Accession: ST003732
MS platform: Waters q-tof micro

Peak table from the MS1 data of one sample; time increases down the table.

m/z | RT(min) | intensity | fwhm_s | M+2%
838.540 | 3.58 | 4.0e3 | 3 | -
750.506 | 3.58 | 1.8e3 | 2 | -
776.523 | 3.58 | 1.1e4 | 3 | -
833.580 | 3.58 | 4.6e3 | 4 | -
764.518 | 3.58 | 3.4e3 | 4 | -
792.493 | 3.58 | 3.2e3 | 4 | -
794.493 | 3.58 | 4.6e3 | 3 | -
809.518 | 3.58 | 4.1e3 | 3 | -
739.515 | 3.59 | 4.5e3 | 3 | 20
708.528 | 3.59 | 2.2e3 | 3 | -
881.517 | 3.59 | 4.9e3 | 3 | -
792.547 | 3.59 | 4.0e3 | 3 | -
184.074 | 3.60 | 1.1e4 | 6 | -
650.512 | 3.60 | 9.8e3 | 2 | -
757.550 | 3.60 | 3.2e3 | 6 | -
762.583 | 3.60 | 2.5e3 | 2 | -
531.408 | 3.60 | 1.8e3 | 2 | -
878.568 | 3.60 | 6.1e3 | 3 | -
768.552 | 3.60 | 5.0e3 | 4 | -
857.511 | 3.60 | 2.6e3 | 3 | -
810.525 | 3.60 | 2.0e3 | 2 | -
906.600 | 3.61 | 3.1e3 | 2 | -
700.526 | 3.61 | 1.4e3 | 2 | -
490.461 | 3.62 | 4.4e3 | 3 | -
339.290 | 3.62 | 3.4e3 | 5 | -
928.592 | 3.62 | 4.0e3 | 4 | -
769.558 | 3.62 | 2.8e3 | 4 | -
930.603 | 3.62 | 2.6e3 | 4 | -
923.505 | 3.62 | 1.9e3 | 4 | -
714.537 | 3.62 | 1.8e3 | 4 | -
750.525 | 3.62 | 1.6e3 | 2 | -
911.566 | 3.62 | 6.1e3 | 3 | 14
792.564 | 3.62 | 2.7e3 | 1 | -
844.519 | 3.62 | 1.8e3 | 4 | -
809.580 | 3.63 | 4.6e3 | 2 | -
905.581 | 3.63 | 2.5e3 | 3 | -
581.309 | 3.63 | 1.8e3 | 3 | -
818.511 | 3.63 | 6.0e3 | 6 | -
909.538 | 3.63 | 2.2e3 | 4 | -
880.588 | 3.63 | 6.5e3 | 3 | -
676.531 | 3.63 | 2.1e3 | 4 | -
929.519 | 3.63 | 1.6e3 | 5 | -
819.513 | 3.65 | 3.2e3 | 6 | -
730.974 | 3.65 | 5.8e3 | 2 | -
1155.736 | 3.65 | 2.4e3 | 2 | -
840.595 | 3.65 | 1.4e3 | 3 | -
882.591 | 3.66 | 3.0e3 | 1 | -
764.557 | 3.66 | 2.3e3 | 2 | -
1117.293 | 3.66 | 2.2e3 | 3 | -
771.500 | 3.66 | 1.7e3 | 3 | -
820.509 | 3.66 | 8.9e3 | 7 | -
686.509 | 3.67 | 2.6e3 | 2 | -
810.584 | 3.67 | 1.5e3 | 1 | -
788.587 | 3.67 | 4.8e3 | 3 | 32
750.504 | 3.67 | 2.0e3 | 2 | -
523.471 | 3.67 | 1.7e3 | 2 | -
821.514 | 3.67 | 4.0e3 | 8 | -
743.534 | 3.67 | 3.5e3 | 1 | -
764.542 | 3.67 | 2.1e3 | 1 | -
834.529 | 3.67 | 1.3e3 | 3 | -
762.507 | 3.68 | 4.1e3 | 3 | -
844.530 | 3.68 | 2.3e3 | 3 | -
789.598 | 3.68 | 2.1e3 | 4 | -
769.554 | 3.69 | 3.5e3 | 1 | -
894.539 | 3.69 | 1.4e3 | 3 | -
742.538 | 3.69 | 9.6e3 | 16 | -
742.478 | 3.69 | 7.1e3 | 3 | -
887.545 | 3.69 | 2.0e3 | 2 | -
794.498 | 3.69 | 3.9e3 | 4 | -
703.552 | 3.69 | 3.7e3 | 3 | -
822.510 | 3.69 | 1.4e3 | 2 | -
744.483 | 3.70 | 1.7e3 | 4 | -
703.561 | 3.71 | 3.7e3 | 2 | -
600.504 | 3.71 | 2.3e3 | 4 | -
480.546 | 3.71 | 1.4e3 | 2 | -
879.576 | 3.71 | 3.5e3 | 6 | -
790.525 | 3.71 | 3.0e3 | 4 | -
834.584 | 3.71 | 1.9e3 | 1 | -
804.615 | 3.71 | 1.8e3 | 3 | -
771.504 | 3.72 | 1.8e3 | 2 | -
846.535 | 3.72 | 1.9e3 | 1 | -
721.500 | 3.72 | 1.5e3 | 3 | -
716.523 | 3.72 | 8.9e3 | 4 | -
789.529 | 3.72 | 8.1e3 | 4 | -
810.505 | 3.72 | 1.5e3 | 3 | -
708.547 | 3.73 | 2.8e3 | 4 | -
747.518 | 3.73 | 2.6e3 | 4 | -
730.784 | 3.73 | 1.6e3 | 2 | -
695.529 | 3.73 | 1.4e3 | 2 | -
878.573 | 3.73 | 5.6e3 | 7 | -
790.542 | 3.73 | 4.2e3 | 1 | -
748.530 | 3.73 | 1.8e3 | 4 | -
862.551 | 3.73 | 5.7e3 | 4 | -
844.530 | 3.73 | 5.2e3 | 3 | -
770.494 | 3.73 | 3.7e3 | 2 | -
654.530 | 3.74 | 6.0e3 | 3 | 15
672.539 | 3.74 | 5.3e3 | 2 | -
694.524 | 3.74 | 3.6e3 | 3 | -
883.530 | 3.74 | 2.4e3 | 5 | -
897.545 | 3.74 | 1.5e3 | 7 | -
712.490 | 3.74 | 3.6e3 | 2 | -
870.527 | 3.74 | 2.1e3 | 9 | -
861.550 | 3.74 | 1.1e4 | 4 | -
836.524 | 3.74 | 3.4e3 | 2 | -
652.537 | 3.74 | 3.2e3 | 3 | -
912.567 | 3.74 | 2.5e3 | 3 | -
677.546 | 3.74 | 1.5e3 | 1 | -
662.476 | 3.75 | 2.3e3 | 3 | -
764.552 | 3.75 | 9.5e3 | 2 | 26
795.573 | 3.75 | 1.5e3 | 3 | -
814.542 | 3.75 | 1.2e4 | 3 | 16
809.580 | 3.75 | 8.8e3 | 8 | -
840.550 | 3.75 | 4.0e3 | 3 | -
863.538 | 3.75 | 1.7e3 | 3 | -
814.618 | 3.76 | 2.2e3 | 2 | -
692.523 | 3.76 | 1.1e4 | 4 | -
846.527 | 3.76 | 6.5e3 | 10 | -
740.555 | 3.76 | 4.5e3 | 3 | -
796.516 | 3.76 | 3.8e3 | 3 | -
855.572 | 3.76 | 2.5e3 | 5 | -
835.598 | 3.76 | 2.5e3 | 4 | -
789.590 | 3.76 | 1.5e3 | 2 | -
744.550 | 3.76 | 1.4e3 | 2 | -
765.526 | 3.77 | 3.6e3 | 1 | -
836.537 | 3.77 | 3.5e3 | 1 | -
794.582 | 3.77 | 2.6e3 | 2 | -
841.555 | 3.77 | 2.0e3 | 3 | -
765.566 | 3.77 | 4.3e3 | 1 | -
810.595 | 3.77 | 4.2e3 | 6 | -
714.501 | 3.77 | 1.4e3 | 3 | -
847.528 | 3.77 | 3.6e3 | 5 | -
903.580 | 3.77 | 2.8e3 | 4 | -
741.554 | 3.77 | 2.3e3 | 3 | -
677.559 | 3.78 | 5.9e3 | 3 | -
784.571 | 3.78 | 3.0e3 | 2 | -
613.522 | 3.78 | 2.7e3 | 4 | -
603.535 | 3.78 | 1.7e3 | 1 | -
760.555 | 3.78 | 2.6e3 | 1 | -
735.573 | 3.78 | 1.9e3 | 3 | -
838.540 | 3.78 | 1.4e3 | 2 | -
765.533 | 3.78 | 6.3e3 | 2 | -
871.540 | 3.78 | 1.7e3 | 6 | -
810.524 | 3.78 | 1.5e3 | 5 | -
837.544 | 3.78 | 1.4e3 | 7 | -
597.489 | 3.78 | 1.4e3 | 3 | -
790.573 | 3.79 | 9.8e3 | 4 | -
614.523 | 3.79 | 1.6e3 | 2 | -
689.522 | 3.79 | 1.6e3 | 1 | -
818.507 | 3.79 | 6.4e3 | 3 | -
536.503 | 3.79 | 2.6e3 | 3 | -
908.617 | 3.79 | 2.0e3 | 2 | -
811.619 | 3.79 | 1.8e3 | 1 | -
688.494 | 3.80 | 1.2e4 | 3 | 10
720.541 | 3.80 | 1.1e4 | 3 | -
680.548 | 3.80 | 1.0e4 | 3 | -
698.558 | 3.80 | 9.1e3 | 3 | 17
844.590 | 3.80 | 1.7e3 | 2 | -
736.516 | 3.80 | 3.1e3 | 2 | -
547.472 | 3.80 | 1.7e3 | 3 | -
819.500 | 3.80 | 2.5e3 | 2 | -
720.490 | 3.82 | 3.8e3 | 2 | -
896.541 | 3.82 | 2.8e3 | 10 | -
811.606 | 3.82 | 1.5e3 | 2 | -
844.527 | 3.82 | 7.7e3 | 8 | -
313.274 | 3.82 | 2.2e3 | 5 | -
805.539 | 3.82 | 1.6e3 | 3 | -
765.525 | 3.83 | 2.0e3 | 1 | -
726.505 | 3.83 | 5.1e3 | 3 | -
721.537 | 3.83 | 2.4e3 | 2 | -
897.536 | 3.83 | 1.6e3 | 2 | -
836.533 | 3.83 | 2.4e3 | 3 | -
788.600 | 3.83 | 1.6e3 | 3 | -
749.538 | 3.83 | 1.4e3 | 4 | -
814.544 | 3.84 | 5.6e3 | 4 | -
776.558 | 3.84 | 4.2e3 | 3 | -
720.551 | 3.84 | 2.5e3 | 1 | -
789.527 | 3.84 | 1.7e3 | 5 | -
742.480 | 3.84 | 1.6e3 | 3 | -
727.507 | 3.84 | 2.3e3 | 4 | -
885.539 | 3.84 | 1.8e3 | 3 | -
603.524 | 3.84 | 1.7e3 | 3 | -
920.562 | 3.84 | 1.5e3 | 2 | -
738.527 | 3.84 | 9.5e3 | 2 | -
878.573 | 3.84 | 4.2e3 | 5 | -
760.512 | 3.84 | 1.8e3 | 4 | -
746.515 | 3.85 | 4.9e3 | 4 | -
814.604 | 3.85 | 2.6e3 | 5 | -
845.539 | 3.85 | 1.7e3 | 2 | -
748.528 | 3.85 | 1.7e3 | 2 | -
788.585 | 3.85 | 2.0e3 | 6 | -
845.522 | 3.85 | 2.0e3 | 3 | -
748.546 | 3.85 | 1.8e3 | 3 | -
863.543 | 3.85 | 1.7e3 | 2 | -
736.586 | 3.86 | 9.3e3 | 2 | -
818.564 | 3.86 | 3.3e3 | 1 | -
760.565 | 3.86 | 2.9e3 | 4 | -
651.535 | 3.86 | 2.7e3 | 4 | -
844.518 | 3.86 | 2.2e3 | 2 | -
862.537 | 3.86 | 2.0e3 | 1 | -
821.525 | 3.87 | 4.9e3 | 3 | -
910.544 | 3.87 | 1.9e3 | 4 | -
792.595 | 3.87 | 1.4e3 | 2 | -
904.590 | 3.87 | 8.9e3 | 5 | -
711.543 | 3.87 | 6.7e3 | 3 | -
691.564 | 3.87 | 6.6e3 | 3 | -
776.543 | 3.87 | 5.1e3 | 2 | -
730.466 | 3.87 | 2.0e3 | 3 | -
775.550 | 3.87 | 4.6e3 | 4 | -
909.547 | 3.87 | 3.6e3 | 4 | -
844.579 | 3.87 | 3.4e3 | 3 | -
755.545 | 3.87 | 1.4e3 | 2 | -
844.592 | 3.88 | 4.5e3 | 2 | -
736.606 | 3.88 | 3.3e3 | 2 | -
563.509 | 3.88 | 2.5e3 | 3 | -
872.541 | 3.88 | 4.6e3 | 2 | -
835.596 | 3.88 | 3.0e3 | 3 | -
770.550 | 3.88 | 2.5e3 | 2 | -
881.605 | 3.88 | 1.7e3 | 2 | -
854.569 | 3.88 | 7.9e3 | 4 | -
905.592 | 3.88 | 5.1e3 | 4 | -
870.540 | 3.88 | 3.4e3 | 3 | -
817.587 | 3.88 | 3.0e3 | 4 | -
478.461 | 3.88 | 2.9e3 | 3 | -
1192.805 | 3.88 | 2.4e3 | 3 | -
860.610 | 3.89 | 4.4e3 | 3 | -
890.576 | 3.89 | 4.1e3 | 3 | -
880.584 | 3.89 | 3.1e3 | 4 | -
899.566 | 3.89 | 2.7e3 | 6 | -
792.574 | 3.89 | 2.3e3 | 5 | -
786.590 | 3.89 | 2.1e3 | 3 | -
734.565 | 3.89 | 2.1e3 | 5 | -
820.526 | 3.89 | 1.2e4 | 5 | 23
613.522 | 3.89 | 1.2e4 | 3 | 11
916.590 | 3.89 | 2.1e3 | 2 | -
777.521 | 3.89 | 2.0e3 | 3 | -
760.501 | 3.89 | 1.4e3 | 1 | -
816.586 | 3.89 | 7.0e3 | 3 | -
776.530 | 3.89 | 6.3e3 | 2 | -
639.537 | 3.89 | 5.8e3 | 4 | -
680.546 | 3.89 | 2.3e3 | 4 | -
774.571 | 3.89 | 1.9e3 | 3 | -
897.570 | 3.89 | 1.6e3 | 2 | -
789.584 | 3.89 | 1.4e3 | 2 | -
688.504 | 3.90 | 9.1e3 | 2 | -
873.552 | 3.90 | 8.2e3 | 4 | 11
900.557 | 3.90 | 1.5e3 | 1 | -
791.550 | 3.90 | 7.9e3 | 4 | -
639.534 | 3.90 | 4.4e3 | 5 | -
698.556 | 3.90 | 2.2e3 | 2 | -
689.488 | 3.90 | 2.2e3 | 4 | -
891.597 | 3.90 | 1.5e3 | 2 | -
721.549 | 3.91 | 8.7e3 | 3 | -
840.621 | 3.91 | 2.3e3 | 6 | -
861.570 | 3.91 | 1.9e3 | 2 | -
809.512 | 3.91 | 1.9e3 | 2 | -
810.539 | 3.91 | 1.6e3 | 2 | -
640.530 | 3.91 | 1.5e3 | 2 | -
871.567 | 3.91 | 6.4e3 | 4 | -
872.553 | 3.91 | 6.0e3 | 4 | -
792.547 | 3.91 | 3.0e3 | 3 | -
715.512 | 3.92 | 7.0e3 | 6 | -
897.587 | 3.92 | 2.3e3 | 2 | -
776.588 | 3.92 | 2.2e3 | 3 | -
746.507 | 3.92 | 2.1e3 | 1 | -
756.484 | 3.92 | 4.4e3 | 3 | -
702.485 | 3.92 | 3.6e3 | 3 | -
846.540 | 3.92 | 3.2e3 | 1 | -
808.507 | 3.92 | 3.0e3 | 2 | -
585.525 | 3.92 | 2.2e3 | 2 | -
637.560 | 3.92 | 1.8e3 | 2 | -
758.490 | 3.92 | 1.7e3 | 3 | -
611.541 | 3.93 | 8.0e3 | 3 | -
589.521 | 3.93 | 7.3e3 | 6 | -
715.572 | 3.93 | 2.5e3 | 1 | -
761.508 | 3.93 | 1.7e3 | 3 | -
842.568 | 3.93 | 3.3e3 | 4 | -
841.572 | 3.93 | 2.7e3 | 3 | -
810.525 | 3.93 | 1.8e3 | 3 | -
704.592 | 3.93 | 1.7e3 | 1 | -
774.557 | 3.93 | 1.6e3 | 3 | -
884.535 | 3.93 | 1.5e3 | 6 | -
883.604 | 3.93 | 1.4e3 | 2 | -
786.510 | 3.93 | 4.1e3 | 4 | -
841.558 | 3.93 | 2.8e3 | 2 | -
728.518 | 3.93 | 2.2e3 | 2 | -
816.557 | 3.94 | 9.2e3 | 3 | -
802.543 | 3.94 | 1.9e3 | 2 | -
801.555 | 3.94 | 1.9e3 | 2 | -
722.558 | 3.94 | 1.6e3 | 1 | -
866.577 | 3.94 | 1.6e3 | 4 | -
1199.777 | 3.94 | 8.3e3 | 2 | -
760.503 | 3.94 | 3.2e3 | 3 | -
849.550 | 3.94 | 2.3e3 | 2 | -
801.577 | 3.94 | 1.7e3 | 1 | -
747.508 | 3.94 | 1.4e3 | 2 | -
704.515 | 3.94 | 3.3e3 | 2 | -
597.488 | 3.94 | 1.9e3 | 1 | -
698.564 | 3.94 | 1.9e3 | 2 | -
787.509 | 3.94 | 1.6e3 | 2 | -
365.303 | 3.95 | 2.4e3 | 3 | -
505.481 | 3.95 | 1.6e3 | 4 | -
782.498 | 3.96 | 3.9e3 | 3 | -
639.540 | 3.96 | 3.7e3 | 3 | -
338.343 | 3.96 | 2.7e3 | 8 | -
742.518 | 3.96 | 1.8e3 | 2 | -
835.518 | 3.96 | 1.6e3 | 2 | -
837.539 | 3.96 | 1.4e3 | 2 | -
623.503 | 3.96 | 3.3e3 | 5 | -
761.522 | 3.96 | 1.6e3 | 6 | -
801.569 | 3.96 | 1.5e3 | 3 | -
776.560 | 3.96 | 6.1e3 | 2 | -
728.529 | 3.96 | 4.4e3 | 3 | -
834.521 | 3.96 | 3.5e3 | 3 | -
802.592 | 3.96 | 2.2e3 | 2 | -
762.542 | 3.96 | 2.0e3 | 1 | -
734.565 | 3.97 | 6.4e3 | 5 | -
692.545 | 3.97 | 6.4e3 | 4 | -
563.501 | 3.97 | 5.0e3 | 3 | -
504.478 | 3.97 | 3.5e3 | 2 | -
836.539 | 3.97 | 3.2e3 | 3 | -
615.531 | 3.97 | 1.7e3 | 2 | -
829.669 | 3.97 | 1.5e3 | 2 | -
712.527 | 3.97 | 4.5e3 | 4 | -
636.499 | 3.97 | 2.9e3 | 4 | -
762.530 | 3.97 | 1.9e3 | 4 | -
625.516 | 3.97 | 1.8e3 | 2 | -
705.538 | 3.97 | 1.7e3 | 2 | -
722.570 | 3.97 | 1.7e3 | 3 | -
624.507 | 3.97 | 1.4e3 | 2 | -
792.584 | 3.99 | 1.0e4 | 4 | -
788.556 | 3.99 | 3.0e3 | 3 | -
779.611 | 3.99 | 1.9e3 | 3 | -
678.540 | 3.99 | 1.4e3 | 3 | -
772.532 | 4.00 | 9.8e3 | 3 | 23
760.579 | 4.00 | 7.9e3 | 3 | -
814.542 | 4.00 | 7.0e3 | 5 | -
688.502 | 4.00 | 5.4e3 | 2 | -
534.490 | 4.00 | 4.9e3 | 3 | -
748.551 | 4.00 | 3.4e3 | 3 | -
715.561 | 4.00 | 3.0e3 | 2 | -
802.575 | 4.00 | 2.4e3 | 4 | -
161.133 | 4.00 | 1.6e3 | 5 | -
836.527 | 4.00 | 1.6e3 | 3 | -
693.555 | 4.00 | 1.6e3 | 3 | -
883.530 | 4.00 | 1.6e3 | 6 | -
615.539 | 4.00 | 1.5e3 | 3 | -
762.570 | 4.00 | 1.5e3 | 3 | -
928.593 | 4.00 | 1.0e4 | 3 | -
754.530 | 4.00 | 3.9e3 | 4 | -
574.485 | 4.00 | 3.5e3 | 2 | -
821.523 | 4.00 | 2.8e3 | 6 | -
931.604 | 4.00 | 1.7e3 | 2 | -
787.523 | 4.00 | 1.6e3 | 4 | -
795.505 | 4.00 | 2.6e3 | 4 | 23
786.590 | 4.00 | 2.4e3 | 2 | -
788.586 | 4.00 | 1.7e3 | 2 | -
799.588 | 4.00 | 1.5e3 | 1 | -
813.533 | 4.00 | 1.4e3 | 2 | -
767.541 | 4.01 | 9.2e3 | 3 | -
909.548 | 4.01 | 7.0e3 | 3 | -
816.563 | 4.01 | 6.8e3 | 3 | -
777.612 | 4.01 | 6.2e3 | 2 | -
761.588 | 4.01 | 3.3e3 | 3 | -
781.557 | 4.01 | 2.5e3 | 6 | -
812.609 | 4.01 | 1.9e3 | 2 | -
736.511 | 4.01 | 1.5e3 | 2 | -
184.074 | 4.01 | 9.7e3 | 10 | -
370.356 | 4.01 | 9.6e3 | 6 | -
865.626 | 4.01 | 2.4e3 | 4 | -
802.537 | 4.01 | 2.3e3 | 3 | -
812.595 | 4.01 | 1.7e3 | 2 | -
739.539 | 4.01 | 1.5e3 | 1 | -
807.402 | 4.01 | 1.5e3 | 1 | -
908.619 | 4.01 | 3.2e3 | 3 | -
742.530 | 4.01 | 3.0e3 | 3 | -
870.607 | 4.01 | 2.8e3 | 2 | -
817.541 | 4.01 | 1.8e3 | 5 | -
575.502 | 4.01 | 1.6e3 | 1 | -
776.569 | 4.01 | 1.6e3 | 1 | -
807.496 | 4.01 | 1.4e3 | 2 | -
696.497 | 4.02 | 1.1e4 | 3 | 18
807.027 | 4.02 | 6.5e3 | 2 | -
890.639 | 4.02 | 3.2e3 | 5 | -
494.565 | 4.02 | 2.2e3 | 2 | -
832.488 | 4.02 | 1.9e3 | 3 | -
864.625 | 4.02 | 4.9e3 | 2 | -
817.559 | 4.02 | 2.8e3 | 2 | -
666.638 | 4.02 | 2.2e3 | 2 | -
802.524 | 4.02 | 1.6e3 | 2 | -
837.596 | 4.02 | 1.5e3 | 2 | -
688.510 | 4.02 | 1.9e3 | 3 | -
896.542 | 4.03 | 7.4e3 | 3 | -
768.545 | 4.03 | 4.7e3 | 3 | -
715.533 | 4.03 | 3.7e3 | 1 | -
881.589 | 4.03 | 2.5e3 | 4 | -
923.558 | 4.03 | 3.1e3 | 5 | -
821.516 | 4.03 | 2.4e3 | 4 | -
615.529 | 4.03 | 2.0e3 | 3 | -
768.495 | 4.04 | 4.6e3 | 4 | -
803.625 | 4.04 | 2.2e3 | 5 | -
